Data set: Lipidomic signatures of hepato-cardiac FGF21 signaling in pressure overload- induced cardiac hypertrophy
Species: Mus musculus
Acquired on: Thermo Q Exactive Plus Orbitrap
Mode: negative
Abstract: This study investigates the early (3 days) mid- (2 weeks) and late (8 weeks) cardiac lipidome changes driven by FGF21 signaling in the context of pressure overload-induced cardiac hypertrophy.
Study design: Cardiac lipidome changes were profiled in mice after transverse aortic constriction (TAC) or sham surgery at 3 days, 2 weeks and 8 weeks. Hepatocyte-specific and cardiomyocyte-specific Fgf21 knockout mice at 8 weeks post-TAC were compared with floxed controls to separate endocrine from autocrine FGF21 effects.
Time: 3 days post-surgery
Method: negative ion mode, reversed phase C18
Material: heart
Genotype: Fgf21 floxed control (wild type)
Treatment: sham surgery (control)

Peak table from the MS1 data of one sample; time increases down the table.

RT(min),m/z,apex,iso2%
9.34,347.0142,6.2e4,-
9.35,824.4538,1.6e5,-
9.35,838.5966,1.4e5,-
9.35,844.5648,1.3e5,-
9.35,715.0414,7.3e4,-
9.35,212.9973,6.7e4,-
9.35,196.9854,6.6e4,-
9.35,202.9964,6.6e4,-
9.35,473.0051,6.2e4,-
9.36,808.5506,1.4e5,-
9.36,349.0133,1.1e5,-
9.36,267.0098,9.5e4,-
9.36,796.5731,7.9e4,-
9.36,709.0330,7.5e4,-
9.37,941.4725,1.1e5,-
9.37,848.5465,8.2e4,-
9.37,603.0475,8.1e4,-
9.37,509.0243,7.0e4,-
9.37,199.0014,6.5e4,-
9.37,585.0192,6.4e4,-
9.38,415.0216,1.1e5,-
9.38,413.0256,9.9e4,-
9.38,922.5804,8.3e4,-
9.38,541.0134,8.2e4,-
9.38,513.0192,7.8e4,-
9.38,591.0474,6.6e4,-
9.38,679.0586,6.6e4,-
9.38,527.0153,6.3e4,-
9.39,968.5686,1.1e5,-
9.40,795.5730,2.4e5,-
9.40,301.0118,9.3e4,-
9.40,262.9950,8.4e4,-
9.40,307.0022,7.7e4,-
9.40,571.0416,7.5e4,-
9.40,845.5690,7.2e4,-
9.40,361.0139,6.9e4,-
9.40,739.0428,6.8e4,-
9.40,555.0292,6.7e4,-
9.40,477.0380,6.4e4,-
9.42,862.5599,1.9e5,-
9.42,495.0289,1.1e5,-
9.42,786.5473,9.7e4,-
9.42,790.8141,9.3e4,-
9.42,595.0396,7.9e4,-
9.42,235.0030,7.8e4,-
9.42,421.0122,7.7e4,-
9.42,409.0140,6.5e4,-
9.43,627.0285,8.6e4,-
9.43,455.0140,6.5e4,-
9.44,233.1543,1.3e5,-
9.44,933.4307,1.1e5,-
9.44,285.0006,8.9e4,-
9.44,399.0097,8.2e4,-
9.45,794.5708,3.3e5,-
9.45,339.2005,8.8e4,-
9.45,368.9996,8.3e4,-
9.45,298.9962,7.2e4,-
9.45,187.9407,6.8e4,-
9.46,805.5603,1.1e5,-
9.47,367.0040,8.5e4,-
9.48,789.8164,2.4e5,-
9.48,934.4302,1.6e5,-
9.48,583.0404,8.9e4,-
9.49,839.5639,1.6e5,-
9.49,152.9956,8.3e4,-
9.50,804.5549,1.7e5,-
9.52,776.5614,3.4e5,-
9.53,913.5827,3.0e5,-
9.56,791.2718,2.7e5,-
9.56,834.5664,2.3e5,-
9.56,197.7628,1.5e5,-
9.58,889.5806,2.5e5,-
9.58,936.4322,1.9e5,-
9.59,230.9876,6.2e4,-
9.61,772.5310,2.1e5,-
9.61,258.9008,1.7e5,-
9.62,889.4752,2.9e5,-
9.62,331.0027,9.6e4,-
9.62,399.0104,9.0e4,-
9.63,327.2334,9.6e4,-
9.64,543.0468,7.9e4,-
9.64,619.0215,7.0e4,-
9.65,938.4711,2.7e5,-
9.65,231.9312,2.0e5,-
9.65,419.2575,1.9e5,-
9.65,875.4754,1.0e5,-
9.65,519.0269,8.8e4,-
9.65,212.9971,8.1e4,-
9.65,445.0320,8.1e4,-
9.65,295.0014,7.7e4,-
9.65,363.0289,7.6e4,-
9.66,848.4554,2.5e5,-
9.66,201.8581,8.6e4,-
9.66,527.0348,8.2e4,-
9.66,431.0161,7.5e4,-
9.66,559.0412,7.4e4,-
9.66,299.0164,6.3e4,-
9.67,736.5300,1.9e5,-
9.67,858.5284,1.6e5,-
9.69,212.9102,1.2e5,-
9.69,746.7135,9.7e4,-
9.69,267.0099,8.1e4,-
9.69,262.9949,7.9e4,-
9.69,745.7076,7.2e4,-
9.69,320.9983,6.9e4,-
9.70,906.6241,1.6e5,-
9.70,281.0055,8.4e4,-
9.70,1029.5387,7.3e4,-
9.70,722.5038,6.9e4,-
9.70,353.0049,6.7e4,-
9.71,778.5618,1.9e5,-
9.71,819.5767,1.7e5,-
9.71,897.4591,1.0e5,-
9.71,245.0040,7.6e4,-
9.71,929.4409,6.4e4,-
9.72,212.9972,8.8e4,-
9.72,789.6143,8.6e4,-
9.72,629.0620,7.4e4,-
9.72,190.9927,7.0e4,-
9.72,230.9875,6.3e4,-
9.73,387.0269,1.1e5,-
9.73,189.0072,6.4e4,-
9.74,233.0039,1.2e5,-
9.74,222.8839,1.0e5,-
9.74,419.0330,8.6e4,-
9.76,777.6140,2.6e5,-
9.76,284.9971,6.8e4,-
9.76,331.0222,6.3e4,-
9.77,726.5470,1.2e5,-
9.77,159.9775,1.2e5,-
9.77,212.9971,1.0e5,-
9.77,174.9977,7.8e4,-
9.77,255.0261,6.7e4,-
9.77,204.9886,6.5e4,-
9.77,358.9957,6.5e4,-
9.78,202.9929,9.8e4,-
9.78,792.5777,9.7e4,-
9.78,365.0249,7.6e4,-
9.78,315.0078,7.3e4,-
9.79,768.5473,8.0e4,-
9.80,898.5811,1.5e5,-
9.80,152.9957,9.2e4,-
9.80,497.0249,8.9e4,-
9.80,746.5142,8.8e4,-
9.80,507.0286,7.1e4,-
9.80,499.0211,6.3e4,-
9.81,838.5973,1.7e5,-
9.81,469.0297,1.1e5,-
9.81,156.8936,9.0e4,-
9.81,884.5447,8.7e4,-
9.81,377.0250,6.9e4,-
9.81,517.0314,6.5e4,-
9.82,784.5506,9.2e4,-
9.82,301.0120,8.2e4,-
9.82,397.0310,7.8e4,-
9.82,802.5619,6.8e4,-
9.82,671.0357,6.7e4,-
9.82,305.0033,6.7e4,-
9.82,397.0114,6.5e4,-
9.82,509.0441,6.3e4,-
9.83,978.5236,2.6e5,-
9.83,718.5312,2.6e5,-
9.83,944.5701,2.3e5,28
9.83,337.0299,1.3e5,-
9.83,981.5246,1.1e5,-
9.83,305.0232,1.1e5,-
9.83,229.0089,1.0e5,-
9.83,429.0372,9.0e4,-
9.83,615.0463,7.0e4,-
9.83,633.0375,6.8e4,-
9.83,187.0966,6.7e4,-
9.83,433.0485,6.6e4,-
9.83,499.0408,6.5e4,-
9.83,541.0312,6.4e4,-
9.83,565.0121,6.2e4,-
9.84,771.5755,1.7e5,-
9.84,865.4526,1.1e5,-
9.84,899.5835,1.1e5,-
9.84,483.0456,9.2e4,-
9.84,319.0027,9.1e4,-
9.84,371.0152,8.2e4,-
9.84,212.9972,8.1e4,-
9.84,816.4509,7.2e4,-
9.84,303.0076,6.9e4,-
9.84,286.9963,6.7e4,-
9.84,158.8919,6.3e4,-
9.84,477.0380,6.3e4,-
9.85,160.8915,9.6e4,-
9.85,483.0089,8.4e4,-
9.85,201.9400,7.8e4,-
9.85,417.0174,7.1e4,-
9.85,198.9409,6.7e4,-
9.85,557.0256,6.3e4,-
9.85,607.0228,6.2e4,-
9.86,980.5243,2.6e5,-
9.86,162.8922,1.5e5,-
9.86,389.0065,7.4e4,-
9.86,467.0145,6.9e4,-
9.86,591.0283,6.5e4,-
9.87,778.5405,2.5e5,-
